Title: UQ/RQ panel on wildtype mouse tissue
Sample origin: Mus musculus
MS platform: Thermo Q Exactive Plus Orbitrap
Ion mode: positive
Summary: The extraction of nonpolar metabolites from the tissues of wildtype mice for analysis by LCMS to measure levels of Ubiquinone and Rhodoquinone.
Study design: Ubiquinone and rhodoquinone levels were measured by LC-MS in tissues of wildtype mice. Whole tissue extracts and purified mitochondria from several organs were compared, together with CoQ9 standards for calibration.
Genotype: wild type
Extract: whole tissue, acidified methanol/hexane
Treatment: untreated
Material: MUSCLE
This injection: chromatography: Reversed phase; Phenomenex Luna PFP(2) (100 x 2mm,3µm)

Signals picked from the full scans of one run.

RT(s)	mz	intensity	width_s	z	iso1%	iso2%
151	817.456	2.1e4	6	-	-	-
151	816.708	4.2e4	5	-	-	-
151	773.438	2.4e4	1	-	-	-
152	890.605	2.1e4	6	-	-	-
153	731.586	2.0e4	29	-	-	-
154	868.597	2.7e4	15	-	-	-
154	816.712	3.9e4	1	-	-	-
154	665.463	2.8e4	5	-	-	-
154	869.094	2.1e4	9	-	-	-
154	708.499	3.1e4	6	-	-	-
154	680.483	3.0e4	4	1	45	-
156	816.702	4.8e4	3	-	-	-
161	816.710	4.1e4	5	-	-	-
161	846.592	2.2e4	14	-	-	-
163	816.703	3.8e4	1	-	-	-
164	813.554	2.9e4	3	-	-	-
165	816.703	3.9e4	1	-	-	-
167	824.559	2.3e4	12	-	-	-
167	620.439	5.5e4	3	-	-	-
167	708.495	5.5e4	3	1	43	-
167	701.408	4.8e4	2	1	47	-
167	757.466	4.7e4	1	-	-	-
167	801.496	3.4e4	1	-	-	-
167	680.483	3.3e4	1	-	-	-
167	752.523	2.5e4	6	-	-	-
167	699.406	2.3e4	1	-	-	-
167	611.357	2.3e4	1	-	-	-
167	655.382	2.2e4	1	-	-	-
168	825.068	2.3e4	10	-	-	-
168	817.459	3.7e4	6	-	-	-
169	816.701	4.4e4	6	-	-	-
172	816.713	4.4e4	3	-	-	-
174	680.482	3.6e4	2	-	-	-
174	708.502	3.0e4	3	-	-	-
175	601.524	2.1e4	5	1	49	-
175	813.542	3.7e4	12	-	-	-
175	905.600	2.3e4	65	1	43	-
176	816.700	4.3e4	3	-	-	-
176	780.546	2.2e4	14	2	64	-
178	816.712	4.0e4	2	-	-	-
179	813.554	2.5e4	1	-	-	-
183	773.440	2.9e4	10	-	-	-
183	642.370	2.4e4	10	-	-	-
183	817.454	2.3e4	10	-	-	-
183	686.396	2.1e4	10	1	45	-
184	625.394	3.1e4	10	1	33	-
184	669.421	2.7e4	4	1	43	-
184	713.444	2.1e4	10	-	-	-
186	680.483	2.7e4	7	1	56	-
189	601.524	2.8e4	7	1	51	-
189	813.542	3.4e4	17	-	-	-
206	680.482	2.7e4	7	1	41	-
208	601.523	2.2e4	7	1	46	-
224	813.555	2.4e4	5	-	-	-
232	814.675	2.3e4	6	-	-	-
234	629.551	2.6e4	60	-	-	-
234	771.511	2.1e4	22	-	-	-
235	813.682	5.3e4	18	-	-	-
236	839.083	2.7e4	7	-	-	-
237	740.545	2.8e4	17	1	38	-
237	651.538	2.1e4	13	-	-	-
239	816.570	5.6e4	11	2	59	-
239	767.564	4.2e4	16	-	-	-
239	844.599	2.1e4	14	-	-	-
239	768.561	3.7e4	15	1	39	-
239	720.572	3.4e4	16	-	-	-
239	818.600	2.8e4	28	1	60	-
240	762.500	3.7e4	4	1	55	-
240	814.678	3.2e4	7	-	-	-
240	764.533	5.4e4	17	-	-	-
240	795.057	3.9e4	4	-	-	-
240	851.586	2.9e4	5	2	63	-
240	718.569	2.7e4	15	-	-	-
240	898.756	2.1e4	2	-	-	-
241	749.529	5.4e4	22	-	-	-
241	733.560	4.4e4	22	-	-	-
241	736.587	3.2e4	6	-	-	-
241	830.559	3.2e4	9	-	-	-
241	845.528	2.8e4	4	-	-	-
241	778.570	2.5e4	15	-	-	-
241	797.524	2.4e4	7	-	-	-
242	784.589	5.2e4	26	-	-	-
242	776.568	4.3e4	10	-	-	-
242	773.047	3.8e4	4	1	23	-
242	829.573	3.1e4	3	2	71	-
242	747.499	2.3e4	18	-	-	-
242	728.566	3.4e4	12	-	-	-
242	832.600	3.0e4	4	-	-	-
242	660.498	2.2e4	5	-	-	-
243	746.597	3.9e4	16	-	-	-
243	834.605	3.1e4	7	-	-	-
243	775.428	2.7e4	5	-	-	-
243	765.538	2.5e4	15	-	-	-
243	808.066	2.5e4	5	-	-	-
243	802.641	2.4e4	10	-	-	-
243	635.465	2.2e4	4	-	-	-
243	744.567	4.1e4	13	-	-	-
243	873.750	3.9e4	3	-	-	-
243	753.512	3.6e4	6	-	-	-
244	896.760	4.1e4	3	-	-	-
244	833.438	3.0e4	10	1	46	-
244	748.527	2.8e4	6	-	-	-
244	962.660	2.8e4	3	1	63	-
244	742.551	2.5e4	9	-	-	-
244	729.544	2.4e4	6	-	-	-
244	786.051	2.1e4	3	-	-	-
244	756.567	2.1e4	7	-	-	-
245	941.147	3.1e4	3	-	-	-
245	729.019	2.6e4	4	-	-	-
245	622.434	2.1e4	7	-	-	-
245	919.137	3.5e4	3	-	-	-
245	973.720	2.4e4	7	-	-	-
245	885.699	2.3e4	6	-	-	-
245	700.558	2.3e4	5	-	-	-
246	788.499	4.5e4	5	-	-	-
246	969.684	2.7e4	4	-	-	-
247	897.124	4.5e4	3	-	-	-
247	883.766	2.6e4	6	-	-	-
247	701.526	2.1e4	6	-	-	-
247	855.738	5.0e4	4	-	-	-
247	691.458	3.9e4	5	-	-	-
247	811.627	2.6e4	4	-	-	-
247	765.549	2.6e4	3	-	-	-
247	606.556	2.2e4	7	-	-	-
248	857.775	5.2e4	7	-	-	-
248	614.482	5.1e4	11	-	-	-
248	617.511	4.1e4	8	1	43	-
248	881.751	3.9e4	6	1	72	-
248	656.522	3.7e4	4	-	-	-
248	615.486	3.6e4	24	-	-	-
248	814.662	3.3e4	7	-	-	-
248	900.802	3.2e4	9	-	-	-
248	619.531	2.9e4	5	-	-	-
248	858.755	2.2e4	7	-	-	-
248	845.721	2.1e4	4	-	-	-
248	853.576	4.1e4	6	1	46	-
248	879.737	3.1e4	4	-	-	-
248	853.724	3.0e4	10	1	73	-
248	914.773	2.9e4	5	-	-	-
248	703.532	2.6e4	12	-	-	-
248	607.491	2.3e4	7	-	-	-
248	926.676	2.1e4	4	-	-	-
249	716.553	5.6e4	29	1	62	27
249	744.583	5.5e4	11	-	-	-
249	905.526	5.4e4	17	1	90	-
249	862.481	5.2e4	12	-	-	-
249	774.580	4.8e4	30	-	-	-
249	831.606	4.4e4	4	-	-	-
249	616.623	3.3e4	13	-	-	-
249	752.058	3.1e4	6	-	-	-
249	618.421	2.9e4	6	-	-	-
250	809.074	5.2e4	3	2	140	-
250	665.007	3.2e4	10	-	-	-
250	810.098	2.4e4	9	-	-	-
250	612.504	4.7e4	12	-	-	-
250	787.059	3.7e4	3	-	-	-
250	606.465	3.6e4	6	2	76	-
250	723.046	3.3e4	12	-	-	-
250	843.575	3.2e4	4	-	-	-
250	619.963	3.0e4	11	-	-	-
250	878.492	2.5e4	9	-	-	-
250	823.640	2.2e4	4	-	-	-
251	765.063	5.4e4	9	1	32	-
251	600.472	5.1e4	30	-	-	-
251	840.668	5.0e4	6	-	-	-
251	780.577	4.3e4	22	2	64	-
251	635.988	3.4e4	9	-	-	-
251	694.027	3.3e4	12	-	-	-
251	821.602	3.2e4	12	-	-	-
251	752.070	3.1e4	7	-	-	-
251	670.520	2.2e4	9	-	-	-
251	700.544	5.6e4	17	1	55	78
251	845.523	5.4e4	17	1	36	-
251	707.024	5.2e4	14	-	-	-
251	635.417	4.4e4	6	1	36	-
251	776.581	4.3e4	7	-	-	-
251	797.629	4.2e4	4	-	-	-
251	616.467	4.1e4	22	-	-	-
251	645.467	4.1e4	7	-	-	-
251	723.465	3.9e4	7	-	-	-
251	804.602	2.8e4	15	-	-	-
251	798.648	2.8e4	6	-	-	-
251	828.602	2.7e4	4	-	-	-
251	750.518	2.6e4	8	-	-	-
251	608.485	2.5e4	10	-	-	-
251	694.467	2.2e4	13	-	-	-
251	874.627	2.2e4	6	-	-	-
251	697.517	2.1e4	12	-	-	-
252	689.510	4.2e4	7	-	-	-
252	796.643	4.0e4	5	-	-	-
252	953.725	3.8e4	2	-	-	-
252	662.507	3.7e4	4	-	-	-
252	783.591	3.5e4	10	-	-	-
252	727.411	3.5e4	9	-	-	-
252	756.584	3.4e4	7	-	-	-
252	643.521	2.9e4	27	-	-	-
252	617.431	2.7e4	4	-	-	-
252	653.476	2.6e4	15	-	-	-
252	610.498	2.4e4	12	-	-	-
252	950.697	2.2e4	4	-	-	-
